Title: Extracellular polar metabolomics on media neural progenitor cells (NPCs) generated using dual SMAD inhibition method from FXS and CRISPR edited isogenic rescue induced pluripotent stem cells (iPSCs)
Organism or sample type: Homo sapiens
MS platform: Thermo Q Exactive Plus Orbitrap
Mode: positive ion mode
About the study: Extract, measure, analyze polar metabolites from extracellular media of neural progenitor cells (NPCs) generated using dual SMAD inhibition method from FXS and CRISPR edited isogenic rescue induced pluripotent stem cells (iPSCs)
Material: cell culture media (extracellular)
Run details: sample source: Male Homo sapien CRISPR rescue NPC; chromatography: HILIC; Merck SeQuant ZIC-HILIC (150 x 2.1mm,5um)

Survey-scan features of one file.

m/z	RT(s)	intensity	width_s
240.232	137	7.1e4	7
741.468	137	6.4e4	12
343.295	139	3.6e5	10
518.317	139	2.5e5	37
224.074	139	1.7e5	7
265.111	139	1.1e5	29
190.090	139	1.1e5	7
496.303	139	8.2e4	9
119.085	139	7.5e4	20
165.031	140	2.1e5	9
428.248	140	1.6e5	14
417.154	140	1.3e5	6
371.227	140	9.2e4	72
156.138	140	8.1e4	10
142.086	142	1.5e5	14
197.165	142	6.9e4	6
106.053	142	5.9e4	16
221.170	143	3.5e5	12
212.164	143	9.7e4	6
583.272	143	7.6e4	40
185.201	143	6.6e4	14
569.351	143	6.5e4	13
306.263	144	3.4e5	9
440.321	144	1.3e5	59
569.256	144	1.3e5	45
313.096	144	1.1e5	6
546.311	144	8.4e4	32
805.418	144	7.9e4	7
261.121	144	7.8e4	13
249.134	144	7.4e4	6
188.092	144	7.0e4	10
163.112	144	6.3e4	10
250.987	144	5.8e4	13
210.112	144	5.0e4	10
231.170	146	2.1e5	9
256.175	146	2.0e5	22
592.353	146	1.9e5	47
613.282	146	1.2e5	37
192.159	146	1.2e5	9
384.222	146	1.2e5	62
717.366	146	1.1e5	86
532.332	146	7.9e4	17
186.112	146	7.6e4	24
657.309	146	7.5e4	33
126.091	146	7.5e4	33
576.322	146	7.0e4	30
590.337	146	6.9e4	17
386.238	147	3.9e5	63
204.138	147	1.6e5	30
402.212	147	1.2e5	9
158.117	147	8.9e4	72
278.247	147	8.7e4	24
282.114	149	3.1e5	11
467.301	149	1.1e5	20
474.254	149	1.0e5	40
555.353	149	9.2e4	45
724.432	149	9.1e4	49
222.112	149	8.9e4	17
146.165	149	8.8e4	37
356.227	149	8.1e4	47
190.097	149	7.1e4	14
613.376	149	6.8e4	9
431.267	149	6.7e4	17
159.113	150	4.4e5	182
91.055	150	3.6e5	17
474.290	150	2.8e5	52
150.077	150	2.1e5	17
114.087	150	1.8e5	10
133.086	150	1.7e5	47
636.379	150	1.6e5	45
502.285	150	1.6e5	17
444.243	150	1.4e5	45
311.169	150	1.3e5	66
217.999	150	1.2e5	10
272.185	150	1.2e5	17
114.103	150	1.1e5	13
768.457	150	9.7e4	27
442.337	150	9.0e4	56
532.296	150	8.8e4	56
167.118	150	8.6e4	10
329.200	150	7.7e4	17
504.301	152	3.5e5	52
548.327	152	2.5e5	50
414.233	152	1.8e5	52
525.230	152	1.7e5	49
680.404	152	1.3e5	32
386.201	152	1.1e5	59
417.252	152	9.3e4	45
599.379	152	7.9e4	40
112.076	152	7.1e4	22
562.307	152	6.2e4	7
160.901	152	6.1e4	14
118.065	153	2.9e5	14
96.081	153	2.2e5	10
144.048	153	2.1e5	11
296.135	153	1.5e5	16
115.088	153	1.3e5	10
177.112	153	9.7e4	78
118.091	153	9.5e4	33
435.163	153	7.5e4	35
122.086	153	7.2e4	32
343.215	153	6.9e4	14
591.364	153	6.7e4	13
393.209	153	6.2e4	40
150.112	153	5.9e4	20
324.238	153	5.6e4	13
267.144	154	3.5e5	32
192.138	154	2.9e5	39
155.118	154	2.6e5	16
400.254	154	8.7e4	27
134.071	154	8.3e4	11
370.207	156	2.0e5	53
227.175	156	1.8e5	16
356.191	156	1.5e5	60
289.125	156	1.3e5	82
488.270	156	1.2e5	26
213.159	156	1.1e5	42
181.026	156	7.6e4	10
248.170	156	7.0e4	20
298.185	157	4.4e5	65
430.264	157	3.3e5	58
326.180	157	2.3e5	49
160.076	157	2.0e5	13
437.178	157	1.9e5	62
400.217	157	1.8e5	45
458.259	157	1.8e5	35
481.204	157	1.7e5	62
345.231	157	1.5e5	68
382.279	157	1.3e5	46
451.193	157	1.2e5	69
342.175	157	1.2e5	46
430.227	157	8.8e4	70
701.334	157	7.8e4	20
488.306	157	7.5e4	42
126.077	157	7.0e4	12
377.177	157	6.8e4	13
163.112	157	6.3e4	23
246.206	157	6.1e4	12
141.121	157	5.7e4	22
558.420	157	5.6e4	23
342.212	159	4.3e5	62
460.274	159	4.1e5	47
284.170	159	3.8e5	63
327.201	159	2.6e5	73
87.044	159	1.6e5	89
282.154	159	1.4e5	59
673.339	159	1.4e5	88
498.363	159	1.4e5	69
296.170	159	9.9e4	69
556.405	159	9.5e4	58
268.139	159	6.9e4	33
108.045	159	5.8e4	9
119.118	159	5.7e4	19
393.151	160	1.9e5	57
172.097	160	1.7e5	29
534.311	160	1.4e5	56
119.085	160	1.0e5	40
533.340	160	1.0e5	37
312.201	160	1.0e5	70
198.123	160	9.7e4	73
259.115	160	9.2e4	47
444.280	160	9.0e4	39
622.363	160	8.8e4	42
122.077	160	8.3e4	52
270.154	160	7.7e4	26
339.373	160	7.3e4	36
143.039	160	7.1e4	24
138.091	162	3.4e5	14
495.220	162	1.0e5	65
209.092	162	7.2e4	22
177.095	162	6.9e4	16
666.389	162	5.4e4	14
142.105	163	5.9e4	20
136.057	163	5.7e4	13
203.139	163	5.3e4	10
254.159	165	2.2e5	79
405.199	165	8.1e4	60
94.065	166	1.0e5	43
445.287	166	8.2e4	17
257.149	166	6.3e4	14
263.148	166	6.2e4	20
100.076	167	3.2e5	22
128.953	167	2.1e5	40
168.123	167	7.2e4	9
89.060	169	1.9e5	47
179.119	169	9.0e4	23
805.418	169	8.0e4	36
511.327	169	7.2e4	9
472.275	169	7.2e4	33
446.259	170	2.1e5	63
178.114	170	1.6e5	27
175.086	170	1.4e5	24
299.189	170	7.8e4	24
298.149	170	7.2e4	10
139.106	170	6.5e4	22
221.017	172	1.0e5	22
178.098	172	8.3e4	12
358.206	173	2.7e5	70
585.287	173	2.4e5	95
303.141	173	1.1e5	66
118.090	173	7.7e4	12
185.128	173	6.3e4	14
402.233	175	2.4e5	45
137.071	175	2.1e5	76
312.165	175	1.7e5	56
219.122	175	1.7e5	59
363.141	175	1.6e5	66
171.185	175	1.6e5	29
578.338	175	1.2e5	65
340.196	175	1.1e5	86
349.183	175	1.0e5	62
498.239	175	8.4e4	24
301.205	175	6.7e4	19
245.099	175	5.8e4	17
297.154	176	1.4e5	57
206.139	176	1.1e5	20
331.209	176	8.7e4	17
437.235	176	7.5e4	22
251.185	176	7.0e4	29
207.123	176	6.2e4	24
150.077	178	2.7e5	40
314.180	178	2.0e5	85
305.099	178	1.9e5	79
333.151	178	1.2e5	63
161.071	178	6.5e4	12
384.295	178	6.5e4	12
409.183	179	4.2e5	96
453.209	179	3.9e5	102
497.235	179	3.4e5	96
629.314	179	1.9e5	75
118.090	179	8.1e4	37
500.378	179	6.6e4	13
120.081	179	6.5e4	20
174.055	179	6.3e4	11
761.392	180	9.4e4	86
144.113	180	7.9e4	47
182.092	180	7.6e4	30
177.102	180	6.6e4	11
122.086	180	6.0e4	12
204.123	180	5.9e4	22
118.083	182	7.9e4	39
349.125	183	2.2e5	59
490.285	183	1.8e5	46
407.167	183	1.6e5	56
119.085	183	8.3e4	37
324.237	183	6.8e4	19
541.261	185	2.7e5	108
297.137	185	1.2e5	27
154.086	185	1.0e5	50
309.227	185	8.9e4	75
181.108	185	8.9e4	23
255.243	185	7.3e4	40
215.102	185	6.8e4	32
123.050	186	3.5e5	16
263.081	186	9.6e4	135
189.113	186	8.5e4	60
126.091	186	7.1e4	9
103.087	186	6.3e4	9
261.121	188	9.5e4	34
119.060	189	3.3e5	16
177.095	189	7.5e4	34
120.081	189	7.5e4	10
139.098	189	7.3e4	33
171.138	189	6.1e4	19
96.045	190	3.0e5	43
178.114	190	2.4e5	24
150.128	190	2.0e5	39
164.082	190	1.7e5	19
190.050	190	1.6e5	93
240.143	190	1.1e5	86
130.050	190	6.8e4	7
182.081	190	6.7e4	29
142.122	190	6.3e4	16
79.042	192	1.7e5	20
399.026	192	1.6e5	23
176.118	192	1.1e5	27
383.217	192	1.1e5	70
216.123	192	7.3e4	20
123.069	193	1.8e5	10
275.089	193	1.5e5	85
123.044	193	1.2e5	13
467.188	193	1.0e5	93
550.628	193	6.9e4	14
225.123	193	5.6e4	20
123.052	195	4.4e5	14
119.049	195	3.0e5	49
261.130	195	2.9e5	96
253.128	195	2.0e5	92
178.072	195	1.1e5	73
365.156	196	4.5e5	95
277.104	196	4.5e5	85
321.130	196	4.1e5	86
150.077	196	3.8e5	30
99.056	196	2.2e5	187
291.083	196	1.8e5	14
205.064	196	1.3e5	20
175.096	196	1.3e5	99
220.108	196	1.3e5	27
319.136	196	1.1e5	85
261.073	196	1.0e5	53
147.055	196	8.8e4	50
235.118	196	8.7e4	36
511.215	196	8.6e4	53
245.099	196	8.4e4	11
120.102	196	7.7e4	36
72.045	196	7.3e4	62
156.077	196	7.2e4	63
96.064	196	6.7e4	16
180.129	198	2.8e5	52
97.040	198	2.3e5	13
128.126	198	2.1e5	116
423.162	198	1.4e5	37
341.127	198	1.3e5	43
222.112	198	1.1e5	72
270.154	198	1.0e5	30
278.247	198	8.4e4	23
131.070	198	7.4e4	16
251.185	198	6.7e4	13
329.192	198	6.3e4	14
261.087	198	6.1e4	19
406.167	198	5.8e4	11
144.065	199	3.7e5	30
263.096	199	1.7e5	20
203.139	199	1.7e5	26
393.209	199	6.8e4	16
180.102	199	6.7e4	37
106.053	199	6.5e4	27
195.088	199	6.3e4	23
122.060	199	6.0e4	11
162.077	200	7.6e4	63
200.092	200	7.5e4	47
122.086	200	7.3e4	14
148.042	202	1.1e5	17
115.050	202	8.7e4	56
208.023	202	7.7e4	16
206.067	202	6.9e4	20
251.096	202	6.3e4	20
245.149	202	5.4e4	6
295.201	202	5.4e4	10
196.133	203	1.6e5	42
178.108	203	8.8e4	46
178.130	205	3.2e5	47
178.116	205	3.0e5	16
170.117	205	1.1e5	32
190.097	205	9.3e4	55
210.123	205	6.8e4	7
232.118	205	6.4e4	19
134.071	205	6.4e4	44
249.144	205	5.4e4	9
204.123	205	5.2e4	10
130.086	206	3.5e5	30
210.079	206	2.4e5	22
178.146	206	8.2e4	12
207.087	206	5.6e4	7
75.056	206	5.6e4	16
188.092	208	1.5e5	40
222.116	208	7.8e4	34
191.092	208	5.7e4	13
149.071	209	3.7e5	168
177.138	209	1.0e5	76
140.070	209	1.0e5	24
182.048	209	8.9e4	17
197.103	209	8.2e4	10
126.077	209	7.5e4	59
206.117	209	5.5e4	9
208.108	211	8.5e4	50
207.076	211	6.6e4	16
126.103	212	4.6e5	76
126.091	212	9.3e4	36
251.054	212	6.3e4	14
178.129	213	2.4e5	46
213.159	213	8.0e4	29
111.044	213	6.6e4	19
117.066	213	5.8e4	14
103.087	215	1.0e5	27
179.092	215	7.9e4	12
259.115	215	7.7e4	22
366.160	215	6.3e4	17
257.149	215	6.2e4	17
233.078	218	2.2e5	43
252.109	218	1.7e5	20
229.118	218	1.6e5	175
379.136	218	1.4e5	83
275.110	218	1.0e5	95
182.092	218	1.0e5	24
178.097	218	9.9e4	135
235.080	218	8.9e4	43
108.081	218	6.6e4	17
331.209	218	6.5e4	13
126.102	219	4.6e5	6
146.027	219	3.1e5	22
305.157	219	2.9e5	10
230.140	219	2.8e5	169
134.081	219	2.7e5	49
131.085	219	2.6e5	199
217.104	219	2.0e5	93
319.115	219	1.8e5	9
335.110	219	1.6e5	76
152.081	219	1.4e5	65
203.121	219	1.3e5	49
